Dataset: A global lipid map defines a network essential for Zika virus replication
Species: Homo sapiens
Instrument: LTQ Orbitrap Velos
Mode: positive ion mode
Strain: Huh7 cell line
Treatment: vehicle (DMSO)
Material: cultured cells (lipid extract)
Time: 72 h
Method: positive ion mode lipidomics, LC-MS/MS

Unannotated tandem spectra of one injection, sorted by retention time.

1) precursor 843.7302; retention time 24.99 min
- vs, >70%: 184.043
- m, 10-30%: 825.816
- w, <10%: 658.676 702.780 783.730 824.971 701.898

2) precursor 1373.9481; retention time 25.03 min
- vs, >70%: 851.711 824.510 797.632 796.540 852.696
- s, 30-70%: 823.624 825.634 550.586 850.582 853.709 579.650 795.601 578.678 522.852 549.676
- m, 10-30%: 577.732 798.890 1356.042 576.663 524.720 849.531 826.814 794.725 521.627 779.671 777.722 1344.050
- w, <10%: 1091.677 523.499 834.510 811.499 799.760 1149.006 552.711 877.727 879.802

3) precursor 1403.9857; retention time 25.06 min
- vs, >70%: 1380.631 1039.120 1386.411
- s, 30-70%: 580.824
- m, 10-30%: 1134.192 856.826 1347.896 853.634

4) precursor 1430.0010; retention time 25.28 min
- vs, >70%: 855.672
- s, 30-70%: 851.794 854.542 577.607 853.463 1412.776 837.578
- m, 10-30%: 1372.201 993.905 1370.659 1238.030 572.365 1173.929 825.647 850.851 883.549 1188.051 575.443 1390.604 587.336 1189.873 836.829
- w, <10%: 1412.166

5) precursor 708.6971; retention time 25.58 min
- vs, >70%: 650.736 632.743
- s, 30-70%: 690.846
- m, 10-30%: 663.677 691.611 633.754
- w, <10%: 673.827 426.507 559.716 368.409 640.466 411.489 218.141 546.505 673.059 421.461 652.002 327.283 549.514 689.093 660.553 409.346 265.265 663.021 610.810 239.162 641.890 639.025 611.770 652.677 648.848

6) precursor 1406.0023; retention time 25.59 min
- vs, >70%: 1345.255 815.481 811.922
- s, 30-70%: 1327.840 1371.556 857.527 829.485 813.527 517.358 805.519 871.606
- m, 10-30%: 823.763 1387.978

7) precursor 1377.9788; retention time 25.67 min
- vs, >70%: 1360.144
- s, 30-70%: 1359.210 827.954
- m, 10-30%: 1248.541 1229.881 1286.246 1315.054 523.757 1247.286 952.402 1174.550 801.483 806.449 1327.205 1312.950
- w, <10%: 1330.010 1375.288 1362.307 859.620 579.879 559.563

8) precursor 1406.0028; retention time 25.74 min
- vs, >70%: 1388.146 1372.626
- s, 30-70%: 871.724 771.411
- m, 10-30%: 1236.873 1151.916 1371.180 844.671 549.801 1349.091 839.679 1065.806 1363.923 1149.813 950.383 829.977 843.494
- w, <10%: 1389.171 1346.110 1361.380 1376.996 561.553

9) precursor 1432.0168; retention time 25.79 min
- vs, >70%: 854.728 871.714
- s, 30-70%: 839.565 851.525 857.740 575.581 836.511 1365.142 1414.500 829.714 837.642 1413.179 607.961 1177.889
- m, 10-30%: 1365.907 1389.759 867.893 856.591 576.723 853.592 730.401 577.681 868.813 1179.335 869.770 603.722 1209.536 1149.639 879.524 1388.329 563.870 710.473 573.542 885.620 867.022 850.333

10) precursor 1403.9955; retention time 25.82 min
- vs, >70%: 853.547 854.631
- s, 30-70%: 837.074 825.771 851.772 823.620 1349.315 1386.236 577.598
- m, 10-30%: 827.563 578.667 809.558 867.873 582.073 864.535
- w, <10%: 547.427 826.619

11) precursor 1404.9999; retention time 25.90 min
- vs, >70%: 811.937 827.591 1121.922 945.891
- s, 30-70%: 1323.706 1388.265 1274.584 1389.688 1359.979 1343.944 884.793 1375.922 854.643
- m, 10-30%: 826.542 341.257 1400.974 855.684 1351.055 831.708 607.520 1342.532 1150.147 845.475
- w, <10%: 1357.027

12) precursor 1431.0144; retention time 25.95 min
- vs, >70%: 853.791 854.771
- s, 30-70%: 580.715 852.864 579.768 855.604
- m, 10-30%: 839.681 577.651 578.714 1372.293 581.790 851.603 824.899 1414.268 825.538 879.533 849.369 857.557
- w, <10%: 856.338 535.797 1076.880 561.550 621.195 837.211 575.711 1415.008 868.971 1367.125 835.607 596.466 971.635 840.621 1369.377 881.656
